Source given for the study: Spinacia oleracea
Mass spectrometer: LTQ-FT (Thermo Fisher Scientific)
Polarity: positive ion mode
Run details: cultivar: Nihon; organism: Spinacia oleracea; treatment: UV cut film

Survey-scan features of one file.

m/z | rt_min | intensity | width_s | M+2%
970.139 | 29.04 | 1.2e4 | 7 | -
810.457 | 29.04 | 1.0e4 | 9 | -
269.805 | 29.04 | 8.1e3 | 39 | -
789.796 | 29.07 | 1.9e4 | 11 | -
394.904 | 29.07 | 1.6e4 | 9 | -
425.281 | 29.07 | 1.6e4 | 11 | -
502.602 | 29.07 | 1.6e4 | 11 | -
460.726 | 29.07 | 1.3e4 | 13 | -
1105.695 | 29.07 | 1.3e4 | 15 | -
921.423 | 29.07 | 1.2e4 | 15 | -
692.393 | 29.07 | 1.2e4 | 9 | -
969.705 | 29.07 | 8.5e3 | 15 | -
215.842 | 29.07 | 7.8e3 | 61 | -
350.117 | 29.10 | 2.7e4 | 29 | -
1307.597 | 29.10 | 2.6e4 | 7 | -
691.065 | 29.10 | 2.4e4 | 41 | -
692.536 | 29.10 | 2.2e4 | 13 | -
810.625 | 29.10 | 1.4e4 | 15 | -
807.763 | 29.10 | 1.4e4 | 18 | -
308.001 | 29.10 | 1.3e4 | 13 | -
460.720 | 29.10 | 1.3e4 | 27 | -
359.738 | 29.10 | 9.3e3 | 13 | -
693.253 | 29.10 | 8.8e3 | 7 | -
815.956 | 29.10 | 8.8e3 | 22 | -
215.841 | 29.10 | 7.7e3 | 50 | -
970.552 | 29.10 | 7.6e3 | 15 | -
269.802 | 29.13 | 9.1e3 | 80 | -
539.605 | 29.13 | 7.9e3 | 45 | -
1211.937 | 29.16 | 1.0e4 | 20 | -
1266.213 | 29.16 | 8.7e3 | 25 | -
552.843 | 29.19 | 1.8e4 | 43 | -
723.839 | 29.19 | 1.7e4 | 8 | -
789.763 | 29.19 | 1.6e4 | 8 | -
810.957 | 29.19 | 1.4e4 | 13 | -
852.308 | 29.19 | 1.3e4 | 13 | -
723.981 | 29.19 | 1.3e4 | 26 | -
724.267 | 29.19 | 1.2e4 | 13 | -
394.891 | 29.19 | 1.2e4 | 11 | -
309.998 | 29.19 | 1.2e4 | 17 | -
460.705 | 29.19 | 1.1e4 | 8 | -
425.268 | 29.19 | 1.1e4 | 49 | -
847.142 | 29.19 | 9.4e3 | 17 | -
359.735 | 29.19 | 9.3e3 | 78 | -
368.566 | 29.19 | 7.7e3 | 13 | -
691.047 | 29.23 | 2.0e4 | 11 | -
551.353 | 29.23 | 1.7e4 | 25 | -
502.584 | 29.23 | 1.2e4 | 11 | -
552.830 | 29.23 | 1.2e4 | 13 | -
691.030 | 29.23 | 1.1e4 | 13 | -
614.254 | 29.23 | 1.0e4 | 13 | -
502.574 | 29.23 | 8.0e3 | 7 | -
460.694 | 29.23 | 7.9e3 | 15 | -
1265.964 | 29.23 | 7.7e3 | 13 | -
236.184 | 29.26 | 2.8e4 | 24 | -
724.125 | 29.26 | 1.5e4 | 23 | -
266.233 | 29.26 | 7.6e3 | 47 | -
269.799 | 29.26 | 7.6e3 | 50 | -
723.695 | 29.29 | 1.5e4 | 23 | -
789.798 | 29.29 | 1.4e4 | 9 | -
1076.564 | 29.29 | 1.2e4 | 7 | -
897.487 | 29.29 | 1.1e4 | 7 | -
439.358 | 29.29 | 9.7e3 | 9 | -
614.279 | 29.32 | 2.4e4 | 56 | -
308.001 | 29.32 | 1.3e4 | 13 | -
394.894 | 29.32 | 1.2e4 | 58 | -
551.854 | 29.32 | 1.1e4 | 79 | -
845.312 | 29.32 | 9.9e3 | 15 | -
1013.977 | 29.32 | 9.4e3 | 17 | -
470.357 | 29.32 | 7.7e3 | 11 | -
1012.571 | 29.35 | 1.9e4 | 24 | -
789.780 | 29.35 | 1.6e4 | 17 | -
425.273 | 29.35 | 1.3e4 | 32 | -
460.711 | 29.35 | 1.3e4 | 27 | -
1105.674 | 29.35 | 1.3e4 | 10 | -
502.594 | 29.35 | 1.3e4 | 27 | -
368.572 | 29.35 | 9.3e3 | 35 | -
614.262 | 29.38 | 2.0e4 | 8 | -
425.261 | 29.38 | 1.2e4 | 10 | -
921.381 | 29.38 | 1.1e4 | 13 | -
368.559 | 29.38 | 9.1e3 | 21 | -
378.030 | 29.38 | 7.5e3 | 30 | -
541.613 | 29.42 | 8.3e3 | 17 | -
1013.174 | 29.45 | 1.8e4 | 10 | -
843.977 | 29.48 | 1.7e4 | 10 | -
1134.335 | 29.51 | 1.2e4 | 10 | -
541.282 | 29.58 | 2.0e4 | 38 | -
812.421 | 29.58 | 1.1e4 | 41 | -
614.300 | 29.61 | 1.4e4 | 9 | -
1105.709 | 29.61 | 1.0e4 | 11 | -
921.431 | 29.61 | 7.8e3 | 11 | -
236.184 | 29.64 | 2.2e4 | 11 | -
309.998 | 29.67 | 1.5e4 | 39 | -
308.001 | 29.67 | 1.2e4 | 15 | -
789.776 | 29.70 | 1.4e4 | 11 | -
808.127 | 29.70 | 8.7e3 | 18 | -
614.262 | 29.73 | 1.4e4 | 13 | -
1105.659 | 29.73 | 9.5e3 | 24 | -
502.579 | 29.73 | 8.6e3 | 11 | -
350.117 | 29.76 | 2.6e4 | 15 | -
541.281 | 29.76 | 1.6e4 | 11 | -
789.759 | 29.76 | 1.4e4 | 9 | -
615.405 | 29.76 | 7.9e3 | 148 | -
347.077 | 29.76 | 7.4e3 | 13 | -
236.184 | 29.79 | 2.3e4 | 13 | -
524.263 | 29.82 | 8.4e3 | 8 | -
789.784 | 29.88 | 1.3e4 | 15 | -
921.404 | 29.88 | 1.1e4 | 31 | -
1382.075 | 29.88 | 1.1e4 | 17 | -
425.274 | 29.91 | 1.0e4 | 18 | -
507.273 | 29.94 | 1.2e4 | 33 | -
614.301 | 29.94 | 7.7e3 | 13 | -
350.117 | 30.01 | 2.6e4 | 37 | -
614.310 | 30.04 | 1.1e4 | 15 | -
789.814 | 30.04 | 9.9e3 | 9 | -
921.446 | 30.04 | 7.5e3 | 13 | -
809.397 | 30.07 | 2.1e4 | 22 | -
810.388 | 30.07 | 1.8e4 | 410 | -
552.846 | 30.07 | 1.6e4 | 26 | -
789.775 | 30.07 | 1.4e4 | 11 | -
502.588 | 30.07 | 1.2e4 | 52 | -
381.036 | 30.07 | 1.2e4 | 41 | -
870.968 | 30.07 | 9.2e3 | 13 | -
368.567 | 30.07 | 8.5e3 | 39 | -
971.451 | 30.07 | 8.0e3 | 22 | -
870.802 | 30.07 | 7.9e3 | 18 | -
1045.771 | 30.13 | 1.4e4 | 11 | -
308.001 | 30.13 | 1.1e4 | 22 | -
552.830 | 30.13 | 8.9e3 | 9 | -
394.884 | 30.13 | 7.9e3 | 7 | -
1044.565 | 30.16 | 1.7e4 | 14 | -
974.532 | 30.16 | 1.1e4 | 9 | -
1398.312 | 30.16 | 8.5e3 | 7 | -
502.602 | 30.16 | 7.6e3 | 13 | -
311.222 | 30.19 | 2.1e4 | 9 | -
1045.968 | 30.19 | 1.4e4 | 16 | -
657.459 | 30.19 | 1.3e4 | 7 | -
346.259 | 30.19 | 1.0e4 | 11 | -
376.033 | 30.19 | 7.3e3 | 51 | -
789.790 | 30.22 | 1.4e4 | 22 | -
502.597 | 30.22 | 1.1e4 | 18 | -
460.708 | 30.25 | 1.0e4 | 9 | -
378.030 | 30.25 | 7.9e3 | 57 | -
460.716 | 30.28 | 1.1e4 | 95 | -
547.145 | 30.28 | 8.5e3 | 7 | -
552.868 | 30.31 | 1.5e4 | 34 | -
394.908 | 30.31 | 1.1e4 | 49 | -
394.913 | 30.34 | 8.8e3 | 31 | -
812.419 | 30.37 | 1.3e4 | 22 | -
309.998 | 30.37 | 1.1e4 | 29 | -
614.320 | 30.37 | 9.7e3 | 15 | -
394.922 | 30.37 | 8.9e3 | 11 | -
552.886 | 30.37 | 8.8e3 | 20 | -
691.075 | 30.40 | 1.8e4 | 20 | -
614.291 | 30.40 | 1.8e4 | 20 | -
552.861 | 30.40 | 1.4e4 | 18 | -
502.605 | 30.40 | 1.1e4 | 27 | -
394.903 | 30.40 | 1.1e4 | 38 | -
921.426 | 30.40 | 1.1e4 | 51 | -
425.282 | 30.40 | 1.1e4 | 20 | -
541.616 | 30.40 | 8.4e3 | 29 | -
347.076 | 30.43 | 2.6e4 | 11 | -
669.146 | 30.46 | 1.5e4 | 11 | -
308.001 | 30.46 | 1.3e4 | 22 | -
996.355 | 30.46 | 1.2e4 | 14 | -
425.290 | 30.46 | 8.9e3 | 18 | -
995.956 | 30.46 | 8.2e3 | 14 | -
502.615 | 30.46 | 8.1e3 | 6 | -
996.556 | 30.46 | 7.5e3 | 11 | -
502.608 | 30.49 | 1.1e4 | 15 | -
236.184 | 30.52 | 2.5e4 | 36 | -
789.799 | 30.52 | 1.3e4 | 46 | -
1105.700 | 30.52 | 1.1e4 | 51 | -
1382.103 | 30.52 | 1.0e4 | 49 | -
425.279 | 30.52 | 9.2e3 | 34 | -
368.578 | 30.52 | 7.7e3 | 27 | -
614.297 | 30.58 | 1.6e4 | 13 | -
309.998 | 30.58 | 1.2e4 | 24 | -
460.726 | 30.58 | 9.8e3 | 38 | -
425.286 | 30.58 | 8.9e3 | 36 | -
394.899 | 30.61 | 1.3e4 | 11 | -
921.404 | 30.61 | 1.1e4 | 9 | -
425.273 | 30.61 | 1.1e4 | 11 | -
236.184 | 30.64 | 2.4e4 | 16 | -
614.279 | 30.64 | 1.8e4 | 14 | -
789.780 | 30.64 | 1.6e4 | 16 | -
810.360 | 30.64 | 1.3e4 | 9 | -
1105.672 | 30.64 | 9.9e3 | 16 | -
541.617 | 30.64 | 9.6e3 | 27 | -
973.451 | 30.70 | 7.7e3 | 7 | -
614.266 | 30.73 | 1.1e4 | 13 | -
308.001 | 30.73 | 1.1e4 | 14 | -
691.048 | 30.76 | 1.2e4 | 13 | -
541.282 | 30.79 | 2.7e4 | 79 | -
812.419 | 30.79 | 1.3e4 | 40 | -
683.162 | 30.83 | 2.6e4 | 9 | -
699.157 | 30.83 | 2.3e4 | 11 | -
691.063 | 30.91 | 1.9e4 | 20 | -
921.408 | 30.91 | 1.1e4 | 33 | -
350.117 | 30.95 | 2.8e4 | 57 | -
502.602 | 30.95 | 1.1e4 | 18 | -
460.719 | 30.95 | 9.3e3 | 15 | -
460.698 | 31.01 | 1.0e4 | 7 | -
368.559 | 31.01 | 7.5e3 | 11 | -
381.036 | 31.04 | 1.3e4 | 97 | -
789.781 | 31.07 | 1.4e4 | 31 | -
502.595 | 31.07 | 1.1e4 | 22 | -
552.841 | 31.13 | 1.4e4 | 18 | -
308.001 | 31.16 | 1.2e4 | 24 | -
653.151 | 31.16 | 1.2e4 | 9 | -
614.245 | 31.16 | 1.0e4 | 26 | -
691.019 | 31.16 | 9.8e3 | 22 | -
439.358 | 31.19 | 7.4e3 | 22 | -
614.281 | 31.22 | 1.8e4 | 18 | -
1002.745 | 31.22 | 1.5e4 | 15 | -
649.345 | 31.22 | 7.5e3 | 7 | -
691.086 | 31.25 | 2.2e4 | 11 | -
614.304 | 31.25 | 2.1e4 | 15 | -
828.425 | 31.25 | 2.0e4 | 9 | -
394.913 | 31.25 | 1.5e4 | 9 | -
1002.954 | 31.25 | 1.1e4 | 15 | -
359.736 | 31.25 | 8.4e3 | 41 | -
812.402 | 31.25 | 8.4e3 | 9 | -
996.555 | 31.25 | 8.1e3 | 22 | -
1003.155 | 31.25 | 7.9e3 | 28 | -
1002.555 | 31.28 | 1.5e4 | 11 | -
996.356 | 31.28 | 1.3e4 | 16 | -
1002.758 | 31.28 | 1.0e4 | 16 | -
827.632 | 31.31 | 2.6e4 | 18 | -
1240.694 | 31.31 | 2.2e4 | 17 | -
789.765 | 31.31 | 1.4e4 | 26 | -
460.703 | 31.31 | 1.2e4 | 59 | -
539.594 | 31.31 | 8.8e3 | 81 | -
378.030 | 31.31 | 8.1e3 | 24 | -
827.465 | 31.34 | 1.9e4 | 15 | -
691.032 | 31.34 | 1.9e4 | 20 | -
661.289 | 31.34 | 1.7e4 | 11 | -
992.712 | 31.34 | 1.3e4 | 15 | -
921.368 | 31.34 | 1.3e4 | 15 | -
394.882 | 31.34 | 1.2e4 | 24 | -
425.259 | 31.34 | 1.2e4 | 28 | -
460.697 | 31.34 | 1.1e4 | 28 | -
992.912 | 31.34 | 1.1e4 | 20 | -
368.561 | 31.34 | 9.8e3 | 9 | -
1240.445 | 31.34 | 9.5e3 | 20 | -
1183.846 | 31.34 | 8.5e3 | 16 | -
382.030 | 31.34 | 8.2e3 | 18 | -
1241.447 | 31.37 | 2.7e4 | 17 | -
645.293 | 31.37 | 2.5e4 | 7 | -
309.998 | 31.37 | 1.2e4 | 37 | -
1382.050 | 31.37 | 1.2e4 | 17 | -
394.890 | 31.37 | 1.1e4 | 75 | -
921.387 | 31.37 | 1.1e4 | 41 | -
368.565 | 31.37 | 7.5e3 | 111 | -
236.184 | 31.40 | 2.5e4 | 57 | -
614.256 | 31.40 | 2.0e4 | 20 | -
552.832 | 31.40 | 1.7e4 | 15 | -
789.750 | 31.40 | 1.5e4 | 17 | -
308.001 | 31.40 | 1.2e4 | 21 | -
502.576 | 31.40 | 1.2e4 | 20 | -
378.030 | 31.40 | 9.6e3 | 65 | -
269.802 | 31.40 | 7.7e3 | 40 | -
350.117 | 31.43 | 2.7e4 | 35 | -
812.420 | 31.43 | 1.1e4 | 28 | -
1241.946 | 31.43 | 1.1e4 | 22 | -
359.733 | 31.43 | 7.6e3 | 152 | -
541.282 | 31.47 | 2.1e4 | 39 | -
691.064 | 31.47 | 1.6e4 | 22 | -
502.595 | 31.47 | 1.1e4 | 19 | -
611.289 | 31.53 | 2.4e4 | 913 | -
502.583 | 31.56 | 1.1e4 | 54 | -
614.288 | 31.59 | 1.3e4 | 17 | -
552.857 | 31.59 | 1.1e4 | 19 | -
789.793 | 31.59 | 9.4e3 | 19 | -
552.865 | 31.59 | 9.0e3 | 30 | -
552.850 | 31.69 | 9.8e3 | 9 | -
747.289 | 31.72 | 1.7e4 | 11 | -
691.019 | 31.72 | 1.6e4 | 9 | -
552.821 | 31.72 | 1.4e4 | 7 | -
308.001 | 31.72 | 1.3e4 | 9 | -
502.566 | 31.72 | 9.5e3 | 13 | -
382.030 | 31.72 | 8.1e3 | 22 | -
731.294 | 31.75 | 2.8e4 | 9 | -
921.376 | 31.78 | 1.1e4 | 15 | -
1382.034 | 31.78 | 8.8e3 | 13 | -
812.401 | 31.81 | 3.0e4 | 11 | -
649.344 | 31.81 | 1.6e4 | 9 | -
691.028 | 31.84 | 1.8e4 | 13 | -
614.250 | 31.84 | 1.6e4 | 13 | -
789.739 | 31.84 | 1.3e4 | 15 | -
502.569 | 31.84 | 1.0e4 | 11 | -
460.689 | 31.87 | 1.0e4 | 7 | -
425.252 | 31.87 | 9.5e3 | 13 | -
614.265 | 31.99 | 2.0e4 | 96 | -
394.885 | 31.99 | 1.2e4 | 16 | -
425.259 | 31.99 | 1.0e4 | 23 | -
614.257 | 32.03 | 1.6e4 | 19 | -
789.761 | 32.03 | 1.5e4 | 15 | -
552.833 | 32.03 | 1.3e4 | 13 | -
376.033 | 32.03 | 8.3e3 | 32 | -
350.117 | 32.06 | 2.7e4 | 48 | -
691.046 | 32.06 | 1.9e4 | 15 | -
552.840 | 32.06 | 1.6e4 | 28 | -
425.265 | 32.06 | 9.9e3 | 65 | -
691.017 | 32.09 | 1.8e4 | 14 | -
394.874 | 32.09 | 1.2e4 | 10 | -
1338.766 | 32.16 | 1.7e4 | 22 | -
309.998 | 32.16 | 1.4e4 | 37 | -
460.708 | 32.19 | 1.1e4 | 31 | -
1105.668 | 32.19 | 1.0e4 | 18 | -
368.568 | 32.19 | 7.3e3 | 14 | -
804.061 | 32.22 | 2.1e4 | 18 | -
691.055 | 32.22 | 1.9e4 | 16 | -
614.273 | 32.22 | 1.8e4 | 18 | -
803.260 | 32.22 | 1.7e4 | 16 | -
308.001 | 32.22 | 1.4e4 | 26 | -
1339.435 | 32.22 | 1.1e4 | 18 | -
921.397 | 32.22 | 1.1e4 | 18 | -
425.270 | 32.22 | 9.8e3 | 18 | -
1338.100 | 32.22 | 8.4e3 | 18 | -
1339.101 | 32.26 | 1.9e4 | 16 | -
236.184 | 32.32 | 2.4e4 | 12 | -
1105.647 | 32.35 | 1.1e4 | 16 | -
460.703 | 32.35 | 1.0e4 | 41 | -
541.276 | 32.35 | 9.3e3 | 16 | -
789.750 | 32.35 | 9.2e3 | 20 | -
394.885 | 32.35 | 8.3e3 | 20 | -
691.019 | 32.39 | 2.0e4 | 10 | -
614.242 | 32.39 | 1.7e4 | 10 | -
789.732 | 32.39 | 1.4e4 | 16 | -
394.873 | 32.39 | 1.2e4 | 10 | -
425.248 | 32.39 | 1.0e4 | 8 | -
691.045 | 32.42 | 1.6e4 | 12 | -
927.460 | 32.42 | 1.4e4 | 10 | -
795.417 | 32.42 | 8.4e3 | 10 | -
944.487 | 32.42 | 7.8e3 | 8 | -
236.184 | 32.46 | 2.2e4 | 15 | -
552.828 | 32.46 | 1.1e4 | 28 | -
381.036 | 32.49 | 1.2e4 | 104 | -
308.001 | 32.58 | 1.2e4 | 11 | -
502.603 | 32.58 | 1.1e4 | 16 | -
1105.680 | 32.58 | 1.0e4 | 22 | -
394.903 | 32.58 | 1.0e4 | 7 | -
425.280 | 32.58 | 1.0e4 | 9 | -
552.856 | 32.61 | 1.4e4 | 13 | -
789.786 | 32.61 | 1.4e4 | 11 | -
425.276 | 32.61 | 1.1e4 | 13 | -
1382.087 | 32.61 | 1.1e4 | 14 | -
691.063 | 32.64 | 1.8e4 | 18 | -
523.360 | 32.64 | 1.8e4 | 47 | -
614.280 | 32.64 | 1.7e4 | 15 | -
309.998 | 32.64 | 1.2e4 | 18 | -
502.595 | 32.64 | 1.1e4 | 13 | -
460.714 | 32.64 | 1.1e4 | 13 | -
541.282 | 32.70 | 2.9e4 | 66 | -
797.434 | 32.76 | 8.9e3 | 9 | -
425.258 | 32.79 | 1.2e4 | 20 | -
236.184 | 32.82 | 2.4e4 | 17 | -
691.041 | 32.82 | 2.1e4 | 35 | -
789.759 | 32.82 | 1.4e4 | 16 | -
378.030 | 32.82 | 9.0e3 | 16 | -
309.998 | 32.85 | 1.4e4 | 36 | -
812.419 | 32.85 | 1.2e4 | 113 | -
541.616 | 32.85 | 8.7e3 | 21 | -
308.001 | 32.88 | 1.3e4 | 20 | -
609.266 | 32.91 | 1.7e4 | 1073 | -
691.031 | 32.94 | 2.0e4 | 13 | -
614.253 | 32.94 | 2.0e4 | 8 | -
552.834 | 32.94 | 1.8e4 | 28 | -
789.749 | 32.94 | 1.5e4 | 11 | -
394.882 | 32.94 | 1.4e4 | 18 | -
921.377 | 32.94 | 1.3e4 | 26 | -
502.573 | 32.94 | 1.2e4 | 11 | -
460.696 | 32.94 | 1.2e4 | 18 | -
368.557 | 32.94 | 1.0e4 | 15 | -
382.030 | 32.94 | 9.7e3 | 98 | -
470.358 | 32.94 | 8.4e3 | 113 | -
345.522 | 32.94 | 7.4e3 | 13 | -
552.842 | 33.01 | 1.8e4 | 28 | -
487.291 | 33.04 | 2.0e4 | 10 | -
469.280 | 33.04 | 1.7e4 | 8 | -
789.769 | 33.04 | 1.7e4 | 37 | -
502.581 | 33.04 | 1.5e4 | 13 | -
394.889 | 33.04 | 1.4e4 | 27 | -
1134.587 | 33.04 | 1.2e4 | 10 | -
460.700 | 33.04 | 1.2e4 | 12 | -
368.563 | 33.04 | 1.0e4 | 27 | -
671.326 | 33.04 | 9.0e3 | 10 | -
249.206 | 33.04 | 7.9e3 | 39 | -
687.300 | 33.04 | 7.6e3 | 10 | -
691.053 | 33.07 | 1.9e4 | 17 | -
1257.620 | 33.07 | 1.4e4 | 10 | -
921.392 | 33.07 | 1.1e4 | 47 | -
1105.659 | 33.07 | 9.7e3 | 25 | -
667.131 | 33.10 | 1.2e4 | 10 | -
376.033 | 33.10 | 8.1e3 | 23 | -
308.001 | 33.13 | 1.3e4 | 10 | -
614.294 | 33.17 | 1.0e4 | 11 | -
789.794 | 33.17 | 8.5e3 | 10 | -
507.273 | 33.23 | 2.3e4 | 30 | -
614.270 | 33.23 | 1.8e4 | 43 | -
